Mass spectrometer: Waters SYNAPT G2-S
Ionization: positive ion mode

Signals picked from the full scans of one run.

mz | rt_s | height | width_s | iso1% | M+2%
716.5192 | 110 | 5.5e4 | 14 | 39 | 24
786.6509 | 110 | 2.6e4 | 21 | - | -
808.5099 | 110 | 2.5e4 | 18 | 52 | -
759.6365 | 110 | 2.5e4 | 13 | 53 | -
337.2730 | 110 | 2.5e4 | 18 | - | -
341.3040 | 110 | 2.3e4 | 18 | - | -
838.5520 | 110 | 2.2e4 | 18 | 37 | -
313.2730 | 110 | 2.0e4 | 18 | - | -
339.2884 | 110 | 1.8e4 | 18 | - | -
814.5491 | 110 | 1.7e4 | 26 | 38 | -
810.5203 | 110 | 1.4e4 | 30 | - | -
840.5679 | 110 | 1.3e4 | 23 | - | -
269.2258 | 110 | 1.1e4 | 34 | - | -
774.5596 | 110 | 9.1e3 | 14 | - | -
788.5370 | 110 | 8.3e3 | 21 | - | -
816.5689 | 110 | 6.4e3 | 34 | - | -
655.5610 | 110 | 5.6e3 | 25 | - | -
785.5119 | 110 | 5.2e3 | 26 | - | -
714.5038 | 110 | 4.8e3 | 14 | - | -
785.4929 | 110 | 4.5e3 | 21 | - | -
277.1042 | 113 | 9.4e3 | 16 | - | -
305.1562 | 113 | 5.5e3 | 12 | - | -
810.5312 | 113 | 1.9e3 | 30 | - | -
848.7664 | 118 | 5.4e4 | 25 | 52 | -
846.7509 | 118 | 2.5e4 | 25 | 59 | -
514.2811 | 118 | 1.1e4 | 21 | 30 | -
844.7357 | 118 | 5.6e3 | 34 | - | -
552.2356 | 118 | 3.4e3 | 17 | - | -
721.5017 | 118 | 3.0e3 | 42 | 61 | -
824.7639 | 118 | 2.2e3 | 30 | - | -
633.5760 | 118 | 1.8e3 | 17 | - | -
821.7367 | 118 | 1.7e3 | 21 | - | -
119.0859 | 118 | 1.5e3 | 42 | - | -
797.6339 | 118 | 1.4e3 | 17 | - | -
758.5220 | 122 | 3.2e3 | 38 | - | -
758.6085 | 122 | 3.1e3 | 26 | - | -
763.7486 | 122 | 2.7e3 | 17 | - | -
793.6807 | 122 | 2.6e3 | 21 | 62 | -
133.0763 | 122 | 2.2e3 | 26 | - | -
528.4083 | 122 | 1.6e3 | 26 | - | -
